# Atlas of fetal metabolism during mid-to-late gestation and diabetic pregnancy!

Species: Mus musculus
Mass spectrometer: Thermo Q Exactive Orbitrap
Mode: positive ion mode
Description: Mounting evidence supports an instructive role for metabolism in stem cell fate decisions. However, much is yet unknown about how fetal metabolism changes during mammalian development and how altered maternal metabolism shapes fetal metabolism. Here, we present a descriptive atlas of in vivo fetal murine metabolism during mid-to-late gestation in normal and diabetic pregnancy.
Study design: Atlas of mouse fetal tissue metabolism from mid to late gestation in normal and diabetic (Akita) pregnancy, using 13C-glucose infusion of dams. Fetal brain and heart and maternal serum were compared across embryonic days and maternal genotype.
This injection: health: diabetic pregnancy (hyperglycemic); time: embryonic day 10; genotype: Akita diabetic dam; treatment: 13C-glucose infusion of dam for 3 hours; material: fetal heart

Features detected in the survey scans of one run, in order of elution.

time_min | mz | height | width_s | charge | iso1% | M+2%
25.95 | 201.149 | 4.8e3 | 224 | - | - | -
25.95 | 209.154 | 4.4e3 | 174 | - | - | -
25.95 | 208.163 | 4.2e3 | 209 | - | - | -
25.95 | 410.185 | 4.1e3 | 122 | - | - | -
26.01 | 91.055 | 4.4e3 | 61 | - | - | -
26.01 | 101.060 | 4.1e3 | 32 | - | - | -
26.01 | 219.196 | 4.0e3 | 50 | - | - | -
26.01 | 331.174 | 3.7e3 | 32 | - | - | -
26.01 | 444.895 | 3.6e3 | 21 | - | - | -
26.07 | 200.238 | 8.1e3 | 83 | - | - | -
26.07 | 79.015 | 4.5e3 | 46 | - | - | -
26.13 | 246.170 | 3.7e3 | 18 | - | - | -
26.19 | 186.222 | 3.9e4 | 165 | 1 | 14 | -
26.19 | 158.191 | 2.7e4 | 68 | - | - | -
26.19 | 212.106 | 2.1e4 | 100 | - | - | -
26.19 | 214.217 | 9.7e3 | 47 | - | - | -
26.19 | 171.174 | 6.3e3 | 25 | - | - | -
26.19 | 79.030 | 4.1e3 | 43 | - | - | -
26.25 | 174.186 | 8.6e3 | 43 | - | - | -
26.25 | 213.196 | 6.9e3 | 61 | - | - | -
26.25 | 268.155 | 4.2e3 | 50 | - | - | -
26.25 | 143.071 | 4.0e3 | 85 | - | - | -
26.25 | 344.228 | 4.0e3 | 39 | - | - | -
26.31 | 212.109 | 9.1e3 | 14 | - | - | -
26.42 | 171.121 | 8.0e3 | 81 | - | - | -
26.42 | 215.139 | 4.7e3 | 118 | - | - | -
26.42 | 149.060 | 4.4e3 | 191 | - | - | -
26.42 | 171.125 | 4.0e3 | 28 | - | - | -
26.48 | 212.062 | 2.8e4 | 53 | - | - | -
26.48 | 171.089 | 9.7e3 | 100 | - | - | -
26.54 | 91.055 | 3.7e3 | 18 | - | - | -
26.60 | 257.222 | 4.5e3 | 187 | - | - | -
26.66 | 309.181 | 4.1e3 | 35 | - | - | -
26.72 | 209.154 | 3.8e3 | 14 | - | - | -
26.78 | 331.174 | 4.3e3 | 35 | - | - | -
26.78 | 214.984 | 3.8e3 | 25 | - | - | -
26.84 | 212.016 | 1.5e4 | 32 | - | - | -
26.90 | 171.121 | 8.1e3 | 14 | - | - | -
26.90 | 194.154 | 5.5e3 | 57 | - | - | -
26.90 | 147.113 | 3.8e3 | 43 | - | - | -
26.95 | 219.196 | 4.2e3 | 29 | - | - | -
26.95 | 380.338 | 4.0e3 | 50 | - | - | -
26.95 | 295.238 | 3.8e3 | 32 | - | - | -
27.02 | 91.055 | 5.1e3 | 36 | - | - | -
27.02 | 243.196 | 4.7e3 | 56 | - | - | -
27.02 | 229.127 | 4.1e3 | 165 | - | - | -
27.02 | 148.097 | 4.0e3 | 46 | - | - | -
27.02 | 235.138 | 3.6e3 | 53 | - | - | -
27.07 | 212.130 | 3.3e4 | 67 | - | - | -
27.07 | 222.149 | 4.3e3 | 42 | - | - | -
27.07 | 104.099 | 4.0e3 | 53 | - | - | -
27.07 | 299.161 | 4.0e3 | 39 | - | - | -
27.13 | 230.212 | 4.5e3 | 212 | - | - | -
27.19 | 216.233 | 1.0e4 | 49 | - | - | -
27.19 | 218.212 | 3.6e3 | 28 | - | - | -
27.25 | 215.103 | 3.8e3 | 39 | - | - | -
27.25 | 388.343 | 3.6e3 | 35 | - | - | -
27.37 | 196.017 | 1.6e4 | 32 | - | - | -
27.43 | 139.076 | 5.0e3 | 259 | - | - | -
27.43 | 331.187 | 4.1e3 | 42 | - | - | -
27.43 | 118.073 | 3.6e3 | 28 | - | - | -
27.55 | 161.118 | 4.2e3 | 17 | - | - | -
27.55 | 192.160 | 3.9e3 | 67 | - | - | -
27.55 | 89.072 | 3.9e3 | 38 | - | - | -
27.60 | 171.121 | 6.8e3 | 21 | - | - | -
27.60 | 371.316 | 5.0e3 | 189 | - | - | -
27.60 | 338.884 | 4.2e3 | 28 | - | - | -
27.66 | 570.458 | 3.9e3 | 38 | - | - | -
27.72 | 245.211 | 4.1e3 | 17 | - | - | -
